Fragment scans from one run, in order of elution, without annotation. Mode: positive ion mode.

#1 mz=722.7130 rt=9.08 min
```text
59.0630 / 140
278.2859 / 15
369.3535 / 80
371.3604 / 13
425.3612 / 64
437.3620 / 16
451.3838 / 27
463.3795 / 23
477.3880 / 23
491.4021 / 12
505.4266 / 63
519.4461 / 38
547.4748 / 20
561.4984 / 16
607.5864 / 12
635.6567 / 26
646.6473 / 39
704.6914 / 15
705.4976 / 19
705.5432 / 13
705.6022 / 17
722.7123 / 999
```

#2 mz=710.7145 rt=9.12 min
```text
59.0629 / 104
410.3280 / 5
411.3359 / 7
436.3416 / 12
437.3559 / 7
439.3615 / 8
439.3916 / 12
467.4184 / 7
493.4223 / 7
524.4967 / 10
550.4907 / 7
551.5029 / 17
623.6410 / 5
634.6321 / 6
634.6830 / 10
647.6419 / 6
647.6633 / 7
652.6534 / 17
652.6815 / 7
675.6391 / 8
708.4230 / 6
710.7084 / 999
```

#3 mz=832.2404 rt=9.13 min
```text
184.0700 / 49
207.0331 / 21
221.0866 / 44
267.0014 / 24
281.0520 / 66
341.0175 / 39
355.0738 / 267
415.0331 / 54
429.0834 / 22
429.1020 / 32
489.0476 / 24
503.1091 / 39
519.4331 / 28
520.4508 / 43
577.5161 / 27
600.5092 / 43
620.0252 / 23
649.5189 / 46
772.6097 / 26
773.5034 / 39
815.6917 / 37
832.2374 / 999
```

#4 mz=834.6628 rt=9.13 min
```text
184.0724 / 61
277.2167 / 21
489.3948 / 11
515.4079 / 39
521.4633 / 15
523.4697 / 45
523.4930 / 18
535.4366 / 47
537.4477 / 23
547.4727 / 10
549.4868 / 33
561.4467 / 131
563.4647 / 19
569.4508 / 26
575.5012 / 24
577.5192 / 26
589.4814 / 78
617.5148 / 21
623.5056 / 19
651.5335 / 11
817.6852 / 250
834.6534 / 999
```

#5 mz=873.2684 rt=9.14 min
```text
59.0628 / 28
184.0752 / 45
195.0369 / 237
551.4952 / 19
561.4847 / 25
563.5182 / 19
573.4812 / 104
574.4855 / 25
575.4854 / 32
575.5146 / 97
576.4933 / 67
577.5067 / 19
577.5338 / 19
599.4998 / 94
600.4970 / 84
617.5098 / 20
755.7087 / 29
855.7343 / 46
856.6751 / 54
856.7687 / 69
870.8746 / 35
873.2675 / 999
```

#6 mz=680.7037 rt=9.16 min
```text
59.0628 / 39
367.3402 / 79
369.3517 / 498
427.0103 / 25
439.2090 / 67
495.2646 / 160
551.3306 / 234
607.3923 / 251
621.0481 / 27
634.6639 / 27
645.5612 / 166
662.5693 / 24
662.6710 / 32
663.4501 / 999
680.7006 / 356
```

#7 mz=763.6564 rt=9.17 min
```text
59.0628 / 104
184.0749 / 80
185.0733 / 27
264.2693 / 156
278.2836 / 34
282.2763 / 22
310.3127 / 23
447.3657 / 28
464.3675 / 29
466.3787 / 27
546.4368 / 21
573.4759 / 28
628.6179 / 27
628.6520 / 49
646.6488 / 999
664.6590 / 377
746.6373 / 44
```

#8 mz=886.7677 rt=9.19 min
```text
277.2153 / 69
337.2762 / 30
549.4842 / 64
551.5056 / 42
565.4749 / 49
567.4365 / 300
573.4917 / 180
575.4987 / 339
587.4620 / 443
589.4833 / 920
591.4943 / 335
593.4465 / 54
595.4728 / 28
599.5007 / 424
601.5204 / 283
613.4807 / 430
615.4991 / 120
617.4637 / 39
621.4860 / 72
851.7098 / 170
869.7198 / 999
883.8550 / 30
```

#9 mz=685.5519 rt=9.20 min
```text
211.2042 / 22
239.2394 / 26
369.3523 / 100
383.3161 / 80
384.3165 / 93
411.3457 / 685
412.3501 / 999
439.3792 / 268
440.3822 / 574
467.4066 / 338
468.4124 / 735
495.4397 / 210
496.4427 / 558
523.4718 / 137
524.4767 / 491
551.5085 / 83
552.5037 / 398
683.4124 / 21
685.5523 / 77
```

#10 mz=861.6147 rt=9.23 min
```text
195.0348 / 999
515.4046 / 167
516.4142 / 315
542.4203 / 111
550.4888 / 185
561.4495 / 105
562.4568 / 175
563.4736 / 71
564.4700 / 76
574.4941 / 75
576.5054 / 83
578.5237 / 81
587.4571 / 132
588.4709 / 338
590.4871 / 142
595.4667 / 117
596.4727 / 130
615.4944 / 78
616.4381 / 96
616.4987 / 165
844.7083 / 857
858.9275 / 81
```

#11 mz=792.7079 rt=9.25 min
```text
83.0870 / 11
100.1127 / 184
184.0717 / 14
337.2393 / 10
493.3852 / 23
493.4097 / 9
495.4407 / 14
547.4592 / 8
575.5137 / 9
577.5179 / 14
603.5328 / 17
696.6013 / 26
697.5862 / 11
732.5591 / 38
733.5756 / 12
756.6148 / 47
775.6585 / 11
790.0786 / 9
792.6995 / 999
```

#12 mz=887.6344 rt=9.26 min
```text
195.0360 / 599
277.2162 / 68
541.4254 / 52
542.4298 / 78
566.4861 / 30
568.4470 / 38
575.5077 / 100
576.5074 / 188
587.4611 / 35
588.4705 / 81
589.4787 / 111
590.4875 / 190
592.5067 / 30
600.5062 / 35
602.5265 / 38
613.4854 / 128
614.4849 / 307
616.4887 / 31
622.4901 / 51
852.7036 / 30
870.7213 / 999
887.6221 / 175
```

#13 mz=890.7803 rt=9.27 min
```text
232.9905 / 23
261.2203 / 23
573.4861 / 218
575.5019 / 262
577.5161 / 117
590.4854 / 57
591.4930 / 83
592.5016 / 60
593.5035 / 61
599.5016 / 221
601.5192 / 204
602.5222 / 28
603.5324 / 76
617.4966 / 28
680.6147 / 20
837.7293 / 57
855.7411 / 999
873.7452 / 142
890.7710 / 968
```

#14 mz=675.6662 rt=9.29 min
```text
281.2850 / 35
360.3513 / 452
638.5787 / 61
640.6249 / 999
641.6938 / 111
641.7230 / 40
641.9272 / 30
642.0670 / 104
642.1135 / 36
642.2844 / 208
642.4803 / 172
642.6722 / 122
642.8603 / 31
642.8862 / 48
658.6370 / 65
675.6624 / 80
```

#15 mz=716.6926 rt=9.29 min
```text
59.0632 / 443
716.6907 / 999
```

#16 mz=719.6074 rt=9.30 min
```text
59.0631 / 166
60.0629 / 30
62.0619 / 32
62.0700 / 13
184.0789 / 15
184.0929 / 8
195.0276 / 16
281.2752 / 14
360.3518 / 63
361.3496 / 16
369.3547 / 21
439.3757 / 41
463.3813 / 18
519.4370 / 13
519.4659 / 25
604.5394 / 21
640.6230 / 219
641.6271 / 94
641.6460 / 21
660.6371 / 14
684.6073 / 36
719.6057 / 999
```

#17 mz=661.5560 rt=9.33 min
```text
147.1167 / 48
205.2049 / 28
229.1965 / 30
243.2090 / 33
259.2411 / 28
264.2679 / 55
265.2684 / 38
273.2447 / 28
275.2021 / 41
279.2897 / 25
280.3024 / 29
292.3108 / 59
293.2127 / 269
293.3006 / 70
310.3242 / 30
362.3594 / 47
369.3538 / 999
429.3747 / 31
641.6216 / 69
643.6414 / 421
643.6890 / 62
661.5512 / 502
```

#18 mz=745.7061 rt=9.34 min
```text
70.0690 / 9
88.0770 / 264
369.3498 / 16
425.3644 / 7
544.4362 / 6
710.5656 / 10
743.2956 / 10
745.7086 / 999
```

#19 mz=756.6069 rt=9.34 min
```text
100.1136 / 11
184.0740 / 11
337.2411 / 227
355.2568 / 43
397.2910 / 29
416.3137 / 12
633.5478 / 9
696.5822 / 422
756.6094 / 999
```

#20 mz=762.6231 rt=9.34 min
```text
263.2363 / 38
463.3792 / 326
465.3951 / 999
467.4096 / 88
489.3918 / 61
491.4107 / 530
493.4274 / 46
517.4236 / 150
519.4413 / 363
545.4579 / 491
547.4711 / 107
573.4886 / 498
575.5007 / 120
601.5214 / 307
680.6216 / 478
702.6046 / 29
727.6277 / 29
745.6327 / 182
```

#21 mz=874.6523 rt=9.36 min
```text
195.0369 / 63
217.0186 / 338
555.4431 / 18
575.5016 / 90
577.5105 / 49
589.4802 / 14
601.5214 / 66
603.5328 / 14
680.6219 / 676
857.7383 / 58
874.6584 / 999
```

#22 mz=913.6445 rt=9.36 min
```text
195.0364 / 999
552.5177 / 78
567.4424 / 103
568.4504 / 101
576.5059 / 73
591.5027 / 59
592.5024 / 119
593.4609 / 133
594.4590 / 274
601.5177 / 81
602.5179 / 134
613.4868 / 126
614.4908 / 296
615.5059 / 120
616.4993 / 215
618.5217 / 61
621.4799 / 59
622.4953 / 64
640.4982 / 127
878.7290 / 316
896.7403 / 925
913.6439 / 402
```

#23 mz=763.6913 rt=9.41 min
```text
463.3759 / 277
464.3810 / 421
465.3939 / 652
466.3975 / 999
467.4093 / 435
468.4128 / 670
489.3930 / 420
490.3973 / 739
491.4079 / 217
492.4109 / 402
517.4229 / 243
518.4277 / 526
520.4440 / 171
545.4554 / 260
546.4592 / 702
548.4753 / 148
573.4877 / 206
574.4902 / 726
575.5026 / 186
576.5063 / 655
602.5207 / 495
746.6350 / 496
```

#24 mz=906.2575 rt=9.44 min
```text
59.0623 / 21
221.0844 / 38
221.1033 / 9
266.9992 / 11
281.0535 / 35
295.1020 / 13
341.0206 / 44
355.0695 / 112
369.1185 / 9
400.9793 / 10
415.0247 / 9
429.0869 / 162
503.1084 / 12
595.4632 / 13
623.5001 / 13
712.5436 / 9
871.6847 / 12
871.7639 / 15
889.2351 / 16
889.2754 / 14
903.3285 / 10
906.2554 / 999
```

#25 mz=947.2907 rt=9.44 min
```text
59.0625 / 47
100.1099 / 24
690.5358 / 24
774.4506 / 7
884.5532 / 15
887.0209 / 12
887.5359 / 8
887.6200 / 8
947.2861 / 999
```

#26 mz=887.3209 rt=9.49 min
```text
59.0627 / 117
195.0352 / 77
502.4988 / 50
551.5041 / 90
575.5020 / 311
576.5060 / 298
577.5165 / 145
578.5212 / 197
587.4659 / 70
588.4641 / 52
589.4746 / 69
590.4833 / 84
613.4809 / 242
614.4863 / 229
717.5810 / 50
717.6073 / 70
782.7343 / 161
805.6152 / 52
852.7241 / 91
869.7218 / 237
870.7227 / 906
887.3192 / 999
```

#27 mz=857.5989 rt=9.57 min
```text
59.0631 / 274
116.9716 / 44
184.0750 / 47
195.0367 / 885
579.5478 / 70
601.5153 / 44
663.5504 / 52
762.5214 / 306
774.5424 / 118
774.5751 / 55
792.5536 / 173
792.5931 / 54
822.6037 / 95
822.6677 / 124
840.6766 / 211
855.0078 / 66
857.6088 / 999
```

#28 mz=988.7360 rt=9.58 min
```text
195.0376 / 32
519.4497 / 65
545.4639 / 43
551.4804 / 33
565.4902 / 43
567.4424 / 32
577.5161 / 42
591.4658 / 32
591.4964 / 99
625.5083 / 32
643.4644 / 71
669.4922 / 68
743.6211 / 43
793.6203 / 58
793.6407 / 31
794.6409 / 545
794.6796 / 45
794.7059 / 32
907.5315 / 34
944.6014 / 37
953.8171 / 35
988.7317 / 999
```

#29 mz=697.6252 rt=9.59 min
```text
59.0629 / 112
369.3464 / 21
369.3701 / 21
370.3450 / 29
370.3658 / 36
442.3469 / 14
578.5750 / 10
580.5351 / 47
582.5461 / 130
615.5126 / 5
637.5162 / 16
662.6154 / 50
695.3895 / 6
697.6174 / 999
```

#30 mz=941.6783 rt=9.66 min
```text
116.9685 / 43
195.0366 / 999
201.1664 / 34
267.2098 / 29
285.2206 / 23
311.2561 / 64
312.2601 / 31
337.2726 / 28
429.3708 / 22
595.4725 / 165
596.4759 / 280
620.4826 / 38
621.4891 / 263
622.4905 / 513
644.4789 / 42
669.4945 / 22
670.4897 / 79
906.7619 / 23
923.7245 / 28
924.7147 / 238
```

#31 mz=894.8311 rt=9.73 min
```text
338.2790 / 38
575.4977 / 321
577.5173 / 701
578.5198 / 127
579.5305 / 493
593.5075 / 50
594.5131 / 117
595.4701 / 108
595.5162 / 144
596.4735 / 452
597.4792 / 622
598.4896 / 400
599.4959 / 575
600.5073 / 262
601.5110 / 334
603.5301 / 377
605.5508 / 160
620.5325 / 163
621.5337 / 229
859.6915 / 50
859.7708 / 186
877.7200 / 999
```

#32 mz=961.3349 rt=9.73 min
```text
59.0623 / 141
431.3138 / 67
579.5021 / 83
596.4681 / 73
597.4789 / 101
598.5218 / 101
599.5262 / 78
601.5127 / 101
615.4991 / 102
625.5339 / 110
647.5060 / 87
649.5189 / 410
649.5536 / 76
650.5215 / 542
651.5352 / 70
821.6771 / 129
901.6036 / 131
926.7739 / 84
943.7363 / 84
944.7322 / 155
944.7697 / 70
961.3358 / 999
```

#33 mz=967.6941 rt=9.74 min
```text
116.9687 / 50
195.0364 / 999
201.1643 / 28
337.2756 / 91
338.2784 / 47
621.4863 / 275
622.4900 / 542
645.4805 / 30
646.4877 / 60
647.5017 / 254
648.5042 / 586
669.4876 / 45
670.4937 / 120
950.7296 / 279
```

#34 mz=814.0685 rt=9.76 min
```text
131.0911 / 42
184.0734 / 999
203.1417 / 35
205.1576 / 79
313.2529 / 306
440.4268 / 323
467.4106 / 107
493.4136 / 82
495.4306 / 82
495.4447 / 82
523.4650 / 282
549.4755 / 173
575.4893 / 266
577.5075 / 451
577.5289 / 89
597.4982 / 30
629.5314 / 93
757.6419 / 136
795.6807 / 139
796.6882 / 70
797.6575 / 70
797.6844 / 139
```

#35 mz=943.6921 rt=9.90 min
```text
116.9687 / 43
195.0371 / 807
201.1647 / 63
267.2126 / 44
285.2224 / 62
293.2273 / 32
311.2428 / 63
312.2449 / 35
313.2739 / 175
314.2774 / 76
597.4874 / 526
598.4897 / 840
599.5026 / 42
621.4879 / 62
622.4951 / 104
623.5019 / 555
624.5059 / 999
669.4891 / 107
670.4866 / 283
672.5027 / 36
908.7257 / 36
926.7264 / 435
```

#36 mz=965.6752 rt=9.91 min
```text
88.0757 / 31
217.0180 / 66
429.3751 / 124
445.3598 / 34
603.5404 / 26
771.6430 / 945
798.6476 / 20
798.6814 / 19
823.6898 / 28
948.7626 / 28
965.6851 / 999
```

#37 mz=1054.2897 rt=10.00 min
```text
184.0722 / 53
185.0739 / 8
195.0333 / 9
207.0326 / 11
221.0828 / 22
253.0867 / 46
253.1003 / 12
254.0952 / 9
281.0504 / 62
295.1043 / 18
341.0175 / 35
355.0696 / 121
415.0482 / 11
429.0907 / 70
503.1038 / 68
577.1231 / 15
797.6819 / 10
849.7141 / 9
1037.2174 / 10
1037.2562 / 9
1037.2947 / 10
1054.2920 / 999
```

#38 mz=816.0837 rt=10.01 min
```text
184.0729 / 378
250.2531 / 211
252.2737 / 59
427.0119 / 76
453.4020 / 22
467.4156 / 46
481.4489 / 81
495.4287 / 59
516.5137 / 999
518.5232 / 147
518.5443 / 126
549.4727 / 111
551.5197 / 25
603.0457 / 26
604.0308 / 175
621.0281 / 65
758.5776 / 73
798.0522 / 45
798.7082 / 30
798.7581 / 45
798.7889 / 74
```

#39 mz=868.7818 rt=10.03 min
```text
201.1646 / 41
267.2124 / 40
285.2334 / 105
293.2269 / 51
311.2409 / 116
313.2751 / 85
521.4555 / 92
523.4714 / 999
547.4718 / 112
549.4880 / 688
569.4571 / 119
571.4733 / 62
573.4858 / 47
575.5021 / 63
577.5166 / 81
595.4719 / 473
597.4882 / 151
601.5183 / 84
603.5309 / 67
623.5035 / 376
851.7128 / 375
865.9504 / 55
```

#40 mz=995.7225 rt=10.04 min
```text
116.9685 / 40
195.0360 / 786
293.2294 / 28
311.2386 / 27
339.2913 / 37
623.5048 / 43
647.5015 / 38
648.4952 / 30
649.5164 / 507
650.5194 / 999
695.5069 / 53
696.5092 / 128
801.6730 / 22
960.7496 / 22
978.7659 / 181
```

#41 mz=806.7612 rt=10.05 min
```text
263.2354 / 43
505.4246 / 33
507.4412 / 523
509.4553 / 999
519.4409 / 281
521.4559 / 409
523.4703 / 57
533.4554 / 483
535.4713 / 357
537.4826 / 48
547.4711 / 748
549.4872 / 162
561.4875 / 690
563.5029 / 186
575.5024 / 303
577.5236 / 39
589.5189 / 462
603.5331 / 101
789.6879 / 74
804.1362 / 36
```

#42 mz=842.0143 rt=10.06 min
```text
495.4491 / 223
507.4413 / 678
509.4645 / 999
519.4482 / 332
521.4706 / 645
533.4515 / 530
535.4778 / 455
547.4628 / 664
549.4958 / 272
552.5071 / 332
561.4756 / 560
561.5013 / 355
563.4927 / 419
575.4860 / 226
575.5023 / 325
580.5219 / 298
589.5266 / 411
589.5483 / 272
743.0013 / 672
824.6396 / 304
824.6817 / 423
824.7587 / 338
```

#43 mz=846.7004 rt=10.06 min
```text
261.2206 / 94
545.4521 / 135
546.4581 / 347
547.4658 / 556
548.4739 / 682
549.4810 / 999
550.4891 / 939
551.4921 / 947
571.4700 / 155
572.4731 / 545
573.4794 / 820
574.4901 / 462
575.4930 / 600
576.5031 / 160
577.5084 / 209
599.5008 / 142
600.5062 / 549
601.5090 / 745
603.5253 / 98
811.7075 / 206
829.7165 / 941
844.0177 / 98
```

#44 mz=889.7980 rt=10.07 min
```text
313.2771 / 24
576.5103 / 29
577.5190 / 548
578.5207 / 999
579.5347 / 43
580.5414 / 56
590.4916 / 24
602.5168 / 25
616.4991 / 51
854.7263 / 22
872.7393 / 332
```

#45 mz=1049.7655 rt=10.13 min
```text
116.9692 / 70
195.0368 / 996
196.0374 / 227
197.0389 / 33
876.7241 / 26
936.5734 / 33
989.6823 / 60
1049.7618 / 999
```

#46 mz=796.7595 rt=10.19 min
```text
467.4112 / 26
493.4294 / 35
494.4257 / 127
495.4394 / 348
496.4464 / 695
497.4485 / 622
521.4569 / 246
522.4614 / 817
523.4655 / 999
524.4763 / 254
525.4784 / 253
549.4852 / 88
550.4918 / 326
551.4963 / 447
552.5076 / 80
553.5080 / 108
577.5193 / 113
578.5237 / 467
579.5272 / 711
606.5519 / 44
607.5583 / 92
779.7098 / 42
```

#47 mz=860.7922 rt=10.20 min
```text
559.4665 / 134
560.4777 / 296
561.4839 / 603
562.4927 / 503
563.4965 / 858
564.5082 / 499
565.5127 / 618
573.4822 / 136
574.4910 / 180
575.4983 / 291
576.5045 / 133
577.5135 / 151
578.5253 / 142
579.5250 / 132
586.4893 / 261
587.4961 / 395
600.5089 / 367
601.5124 / 657
602.5203 / 398
603.5239 / 488
842.8189 / 198
843.7255 / 999
```

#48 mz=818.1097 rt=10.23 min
```text
252.2684 / 186
495.4459 / 74
509.4579 / 297
518.5269 / 999
519.4446 / 102
521.4532 / 126
523.4870 / 172
537.4796 / 174
544.5463 / 68
545.4435 / 52
545.4639 / 61
547.4811 / 63
551.4858 / 42
551.5110 / 42
565.5029 / 95
579.5329 / 86
600.5894 / 87
600.6209 / 44
601.4964 / 60
800.7648 / 114
800.8105 / 101
816.2123 / 51
```

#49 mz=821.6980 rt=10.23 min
```text
263.2368 / 48
313.2737 / 30
519.4395 / 91
520.4438 / 159
521.4548 / 294
522.4587 / 474
523.4706 / 625
524.4730 / 925
547.4703 / 604
548.4733 / 999
549.4853 / 182
550.4896 / 353
551.5004 / 46
552.5052 / 82
575.5012 / 439
576.5046 / 882
577.5170 / 83
578.5198 / 194
603.5328 / 111
604.5356 / 311
804.7114 / 86
819.0991 / 60
```

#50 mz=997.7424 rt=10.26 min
```text
116.9697 / 65
195.0340 / 999
311.2339 / 34
341.2987 / 43
575.5126 / 61
600.5037 / 35
649.5065 / 32
650.5216 / 144
651.5338 / 333
652.5371 / 748
654.5686 / 29
695.5011 / 77
696.5026 / 175
877.7236 / 48
879.7351 / 38
892.8691 / 70
937.7205 / 45
980.7102 / 40
980.7662 / 86
980.8055 / 40
980.9349 / 33
994.6232 / 36
```

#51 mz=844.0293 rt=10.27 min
```text
250.2542 / 169
509.4575 / 722
509.4803 / 242
521.4556 / 147
523.4445 / 135
523.4706 / 433
535.4635 / 999
537.4781 / 258
544.5417 / 408
544.5611 / 417
546.5654 / 201
547.4664 / 163
549.4901 / 958
550.5003 / 151
551.4776 / 176
563.5008 / 970
571.4548 / 257
572.5775 / 334
577.5261 / 245
591.5256 / 352
826.6696 / 278
826.7864 / 154
```

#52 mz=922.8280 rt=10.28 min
```text
201.1647 / 61
267.2111 / 59
269.2274 / 60
285.2222 / 92
287.2370 / 81
313.2639 / 102
337.2744 / 81
339.2908 / 169
549.4810 / 60
575.5022 / 569
577.5179 / 488
599.5012 / 71
601.5178 / 847
603.5324 / 999
621.4871 / 151
623.5029 / 690
625.5175 / 536
627.5339 / 64
649.5182 / 462
887.7447 / 75
905.7572 / 712
919.8241 / 85
```

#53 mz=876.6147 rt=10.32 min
```text
59.0629 / 94
262.2243 / 36
263.2293 / 39
551.4991 / 38
573.4752 / 39
574.4869 / 94
575.4959 / 259
576.5011 / 525
577.5060 / 810
578.5117 / 783
579.5159 / 793
580.5249 / 386
581.5306 / 214
600.5069 / 169
601.5073 / 450
602.5121 / 711
603.5140 / 630
604.5213 / 71
605.5314 / 72
841.7533 / 51
858.7512 / 57
859.7465 / 999
```

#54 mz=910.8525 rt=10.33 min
```text
262.2533 / 92
264.2690 / 54
287.2377 / 57
299.2370 / 93
313.2642 / 114
339.2896 / 103
563.4991 / 240
577.5173 / 999
589.5176 / 707
591.5325 / 299
611.5015 / 622
612.6039 / 175
613.5161 / 153
623.5051 / 217
625.5109 / 178
630.6166 / 67
637.5168 / 644
651.5314 / 108
875.7455 / 62
892.8452 / 753
893.7576 / 794
903.7392 / 69
```

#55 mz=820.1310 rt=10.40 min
```text
519.4458 / 57
520.4662 / 58
520.5489 / 140
521.4529 / 999
522.4440 / 94
522.4547 / 72
523.4681 / 892
538.5416 / 59
545.4573 / 57
547.4644 / 952
547.5001 / 165
549.4754 / 165
549.4957 / 324
551.5099 / 111
574.4741 / 76
575.5000 / 872
577.5164 / 198
603.5298 / 194
603.5533 / 171
802.7559 / 54
802.8019 / 269
818.1057 / 72
```

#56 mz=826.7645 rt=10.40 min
```text
497.4490 / 7
522.4424 / 6
523.4629 / 21
524.4718 / 76
525.4727 / 150
526.4796 / 143
527.4825 / 75
549.4845 / 13
550.4924 / 64
551.4899 / 182
552.4941 / 252
553.4979 / 178
554.5110 / 49
555.5139 / 33
577.5225 / 8
578.5184 / 36
579.5224 / 67
580.5247 / 140
581.5265 / 114
608.5634 / 8
609.5662 / 15
826.7643 / 999
```

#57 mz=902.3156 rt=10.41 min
```text
552.5050 / 80
578.5205 / 405
579.5224 / 756
580.5286 / 615
581.5266 / 164
597.8663 / 411
600.5002 / 110
601.5029 / 428
602.5177 / 999
603.5243 / 621
604.5283 / 407
605.5371 / 261
613.8878 / 233
626.5178 / 174
627.5195 / 177
628.5227 / 211
628.5485 / 120
884.7681 / 247
884.8101 / 100
885.7562 / 196
885.7921 / 124
902.3189 / 849
```

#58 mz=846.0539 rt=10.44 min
```text
299.2675 / 258
369.3510 / 999
545.4455 / 348
546.4835 / 116
546.5733 / 271
547.4691 / 213
548.4780 / 408
549.4861 / 860
550.4902 / 194
572.4589 / 317
573.4746 / 252
573.4994 / 119
574.5798 / 159
575.5022 / 136
600.5159 / 203
601.5134 / 285
601.5389 / 163
787.5905 / 140
828.7498 / 191
828.7864 / 239
828.8342 / 191
828.8575 / 143
```

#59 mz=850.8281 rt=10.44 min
```text
239.2371 / 25
263.2365 / 26
264.2405 / 20
313.2730 / 22
314.2769 / 21
548.4745 / 65
549.4851 / 248
550.4894 / 540
551.4946 / 665
552.5047 / 552
553.5077 / 562
575.5023 / 355
576.5051 / 934
577.5077 / 999
578.5212 / 330
579.5240 / 370
603.5338 / 46
604.5383 / 172
605.5412 / 232
815.7365 / 21
833.7485 / 88
848.0411 / 54
```

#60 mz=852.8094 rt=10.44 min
```text
549.4772 / 57
550.4882 / 199
551.4918 / 457
552.4987 / 595
553.5054 / 538
554.5106 / 391
555.5140 / 210
575.5031 / 52
576.5035 / 317
577.5082 / 766
578.5111 / 999
579.5162 / 748
580.5267 / 197
581.5275 / 105
604.5283 / 21
605.5372 / 88
606.5383 / 91
607.5436 / 76
835.7554 / 54
850.0262 / 28
```

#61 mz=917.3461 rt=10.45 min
```text
610.9080 / 28
611.8793 / 168
612.8842 / 999
613.8917 / 753
614.8965 / 103
914.3989 / 25
917.3420 / 819
```

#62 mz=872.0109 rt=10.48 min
```text
509.4508 / 201
523.4758 / 304
537.4908 / 823
551.4951 / 449
565.4956 / 196
572.4894 / 198
572.5789 / 999
573.4830 / 600
574.4857 / 220
574.5241 / 198
574.6085 / 176
575.4820 / 209
575.5066 / 572
576.5120 / 242
598.4903 / 213
599.5205 / 355
600.5068 / 169
600.6140 / 169
601.5367 / 169
854.8002 / 443
854.8485 / 282
855.7596 / 224
```

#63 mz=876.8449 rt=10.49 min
```text
263.2376 / 59
264.2410 / 51
265.2515 / 47
266.2565 / 30
313.2741 / 32
314.2775 / 32
340.2924 / 30
574.4908 / 60
575.5005 / 468
576.5035 / 900
577.5074 / 996
578.5182 / 847
579.5217 / 851
581.5357 / 33
601.5168 / 411
602.5195 / 937
603.5219 / 999
604.5367 / 141
605.5387 / 168
841.7527 / 89
859.7635 / 433
873.9808 / 77
```

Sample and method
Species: Homo sapiens
Study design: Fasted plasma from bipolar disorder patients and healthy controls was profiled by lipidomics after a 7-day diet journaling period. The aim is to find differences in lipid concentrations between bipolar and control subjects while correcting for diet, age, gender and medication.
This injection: material: fasted plasma; method: positive mode QTOF; clinical group: bipolar disorder (type I)
Title: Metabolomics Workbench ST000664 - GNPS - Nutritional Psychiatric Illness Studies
